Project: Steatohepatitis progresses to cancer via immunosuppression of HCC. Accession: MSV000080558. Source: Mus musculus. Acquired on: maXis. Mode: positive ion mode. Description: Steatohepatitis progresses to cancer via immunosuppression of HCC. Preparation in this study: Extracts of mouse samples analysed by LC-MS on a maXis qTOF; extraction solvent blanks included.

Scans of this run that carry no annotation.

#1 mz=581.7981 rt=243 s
581.799:100 150.059:60 532.263:52 532.765:33 483.238:31 86.095:29 385.174:27 227.111:23 343.178:22 202.116:21

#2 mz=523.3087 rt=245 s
229.158:100 523.313:81 230.158:20 244.094:20 86.100:18 494.246:17 457.761:14 451.177:13 514.800:13 251.149:13

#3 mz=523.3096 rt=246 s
523.309:100 229.157:87 451.170:51 110.073:27 495.242:22 439.222:19 369.196:18 521.283:17 218.129:16 498.496:15

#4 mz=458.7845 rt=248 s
229.158:100 365.192:59 458.783:56 230.155:37 348.167:33 337.210:26 245.141:25 374.226:24 330.719:23 229.129:22

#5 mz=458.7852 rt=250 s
229.156:100 458.788:47 365.192:38 200.138:19 86.095:13 339.225:12 393.735:12 230.160:11 425.247:10 275.307:9

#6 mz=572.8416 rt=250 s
572.842:100 229.157:89 229.123:15 230.158:11 343.163:10 565.305:7 507.296:7 110.072:6 478.280:5 526.503:4

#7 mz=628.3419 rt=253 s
475.223:100 583.324:81 227.106:66 455.266:62 199.147:50 150.060:45 553.816:38 249.127:38 454.748:37 584.327:35

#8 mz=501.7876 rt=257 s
136.075:100 249.164:60 383.228:45 229.157:37 213.161:27 501.788:26 277.160:25 185.164:25 193.102:18 86.097:16

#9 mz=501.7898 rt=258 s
136.077:100 249.161:23 86.097:23 229.155:23 137.078:19 383.228:19 277.155:16 193.100:15 334.177:14 119.050:13

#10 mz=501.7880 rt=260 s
136.076:100 249.161:55 119.048:17 277.160:15 86.096:15 137.081:12 334.179:12 449.274:11 383.229:11 185.174:11

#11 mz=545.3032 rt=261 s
173.130:100 383.230:83 229.157:74 201.124:70 300.195:47 217.136:45 213.171:24 463.262:24 545.307:23 230.161:22

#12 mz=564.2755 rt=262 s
564.277:100 507.736:31 508.246:21 541.184:11 443.217:10 492.727:8 465.208:8 261.162:8 443.187:7 542.178:7

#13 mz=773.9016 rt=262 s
773.893:100 564.779:77 120.082:54 267.155:54 764.883:45 217.125:39 572.762:35 765.397:33 264.126:28 764.932:27

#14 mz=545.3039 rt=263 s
229.157:100 201.124:95 173.131:92 383.231:86 463.259:82 300.195:81 545.305:44 286.178:43 230.158:40 263.139:30

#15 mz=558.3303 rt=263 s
257.191:100 558.329:85 127.088:26 160.133:16 258.191:16 155.082:11 302.159:10 404.258:9 399.190:8 86.099:7

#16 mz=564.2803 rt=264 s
507.741:100 508.249:88 443.209:72 561.296:66 541.187:62 120.083:61 492.721:47 405.224:44 535.808:44 493.235:42

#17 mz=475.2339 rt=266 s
475.235:100 120.082:87 473.719:25 129.103:25 84.081:18 361.159:15 360.169:15 473.213:15 296.129:14 350.228:12

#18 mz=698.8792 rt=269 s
698.880:100 233.166:26 261.168:22 385.246:15 120.081:14 136.077:14 407.234:14 183.159:12 174.824:11 136.119:11

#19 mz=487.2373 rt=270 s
353.251:100 371.255:48 389.271:47 243.140:46 351.237:34 372.266:30 349.159:29 407.280:29 307.250:28 180.101:24

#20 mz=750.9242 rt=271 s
750.924:100 187.110:41 147.076:36 470.301:32 260.161:27 708.322:18 677.887:17 183.151:13 564.824:13 397.157:13

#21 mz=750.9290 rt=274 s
750.932:100 575.784:27 260.176:26 187.111:25 458.194:23 211.147:23 518.276:22 318.159:21 749.072:20 302.080:19

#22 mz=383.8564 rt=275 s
136.077:100 137.085:25 294.138:25 338.248:21 362.140:21 173.134:20 119.052:19 247.088:19 315.119:19 120.079:18

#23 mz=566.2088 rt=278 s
543.195:100 445.226:45 427.217:25 525.180:17 544.202:15 409.206:11 428.223:11 446.232:11 545.195:10 371.256:10

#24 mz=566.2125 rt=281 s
543.196:100 445.231:57 544.198:33 427.220:32 525.189:28 409.205:14 446.229:10 463.224:8 564.256:8 526.188:7

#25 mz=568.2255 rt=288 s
545.211:100 527.199:52 411.225:34 429.234:26 546.213:23 447.241:22 393.214:22 528.203:12 412.224:9 465.257:9

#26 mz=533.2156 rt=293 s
533.218:100 142.939:70 415.323:13 515.204:11 415.246:10 483.274:10 413.266:9 235.113:8 240.141:8 203.153:8

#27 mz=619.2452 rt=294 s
619.248:100 527.203:83 545.210:49 132.104:46 355.263:38 411.218:36 528.204:28 529.196:23 429.233:22 447.240:22

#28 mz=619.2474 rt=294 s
527.201:100 528.204:64 411.220:62 545.206:60 429.229:54 619.246:53 447.242:50 546.211:36 393.209:34 617.229:32

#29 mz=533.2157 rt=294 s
533.222:100 142.940:55 413.272:20 417.238:19 253.193:14 531.353:13 245.139:11 355.258:11 483.272:11 239.171:10

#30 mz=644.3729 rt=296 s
257.185:100 644.374:56 187.107:24 473.221:21 473.719:21 413.272:19 223.159:13 258.191:12 571.287:11 564.814:10
